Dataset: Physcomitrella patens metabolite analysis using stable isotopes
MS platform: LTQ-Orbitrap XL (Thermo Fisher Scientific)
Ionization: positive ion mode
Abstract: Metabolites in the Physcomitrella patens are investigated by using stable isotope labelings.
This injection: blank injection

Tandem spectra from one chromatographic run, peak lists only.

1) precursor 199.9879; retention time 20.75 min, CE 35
158.927 (100), 176.861 (4)

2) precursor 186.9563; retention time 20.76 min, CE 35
97.023 (17), 114.993 (29), 125.011 (22), 128.975 (9), 143.042 (20), 145.977 (100), 147.029 (5), 163.882 (9)

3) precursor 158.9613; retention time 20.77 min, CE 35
97.032 (100), 101.097 (3), 107.084 (8), 115.044 (18), 117.016 (34), 118.105 (9), 128.989 (8)

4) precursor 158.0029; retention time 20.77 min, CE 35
107.070 (27), 117.012 (100)

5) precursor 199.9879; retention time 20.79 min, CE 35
158.981 (100), 176.875 (3)

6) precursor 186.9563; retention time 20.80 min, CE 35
97.136 (17), 114.994 (30), 124.976 (23), 129.000 (9), 142.181 (4), 143.014 (19), 145.973 (100), 146.980 (4), 163.929 (8)

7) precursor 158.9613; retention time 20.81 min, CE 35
97.048 (100), 101.105 (3), 107.081 (11), 114.998 (18), 117.030 (41), 118.004 (8), 129.055 (8)

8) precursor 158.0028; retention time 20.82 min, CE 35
107.032 (29), 117.020 (100)

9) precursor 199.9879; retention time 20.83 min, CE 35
158.955 (100), 177.004 (3)

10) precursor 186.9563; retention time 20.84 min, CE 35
97.083 (17), 115.026 (29), 125.030 (23), 129.050 (9), 143.026 (20), 145.997 (100), 147.044 (5), 163.884 (9)

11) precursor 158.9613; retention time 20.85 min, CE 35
97.051 (100), 101.074 (3), 107.072 (11), 115.034 (17), 117.020 (45), 118.127 (8), 129.075 (7)

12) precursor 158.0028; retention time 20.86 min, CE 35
107.071 (28), 117.076 (100)

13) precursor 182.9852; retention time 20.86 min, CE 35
139.044 (5), 142.024 (100), 165.029 (2)

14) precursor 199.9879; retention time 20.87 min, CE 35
100.126 (2), 158.969 (100), 176.858 (4)

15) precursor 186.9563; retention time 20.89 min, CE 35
97.013 (17), 115.034 (30), 125.037 (25), 128.986 (9), 143.017 (19), 145.977 (100), 147.031 (4), 164.023 (9)

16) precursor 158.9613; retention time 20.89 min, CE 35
97.035 (100), 101.090 (3), 107.108 (9), 115.030 (18), 116.983 (33), 118.025 (9), 128.976 (8)

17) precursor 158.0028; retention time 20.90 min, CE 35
107.054 (28), 117.041 (100)

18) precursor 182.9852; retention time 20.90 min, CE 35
139.091 (5), 142.017 (100)

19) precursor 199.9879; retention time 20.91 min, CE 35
158.962 (100), 177.027 (3)

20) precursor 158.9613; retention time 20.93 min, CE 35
97.092 (100), 101.019 (3), 107.124 (12), 114.962 (18), 117.041 (42), 118.030 (9), 129.101 (9)

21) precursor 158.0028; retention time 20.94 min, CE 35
107.075 (29), 117.043 (100)

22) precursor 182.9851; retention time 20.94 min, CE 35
139.100 (4), 142.007 (100)

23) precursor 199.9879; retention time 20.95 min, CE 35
159.006 (100), 176.888 (3)

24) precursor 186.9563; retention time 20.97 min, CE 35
97.071 (18), 114.991 (30), 125.020 (25), 128.984 (9), 142.168 (5), 143.064 (19), 145.989 (100), 146.976 (4), 163.896 (8)

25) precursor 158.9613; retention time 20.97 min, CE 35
97.066 (100), 101.085 (3), 107.057 (9), 114.997 (18), 117.085 (34), 118.019 (9), 129.051 (8)

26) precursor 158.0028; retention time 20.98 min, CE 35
107.058 (27), 117.051 (100)

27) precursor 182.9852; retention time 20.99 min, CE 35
123.141 (3), 139.062 (5), 141.998 (100)

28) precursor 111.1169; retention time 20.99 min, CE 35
51.022 (3), 68.071 (21), 69.925 (4), 92.967 (36), 97.009 (100), 102.057 (58), 107.964 (22)

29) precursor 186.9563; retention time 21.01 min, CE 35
97.023 (16), 115.005 (28), 125.035 (23), 128.969 (8), 143.054 (18), 145.978 (100), 146.970 (4), 163.870 (8)

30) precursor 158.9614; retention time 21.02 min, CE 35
97.067 (100), 101.102 (3), 107.081 (10), 114.951 (20), 117.060 (34), 117.998 (8), 129.033 (9)
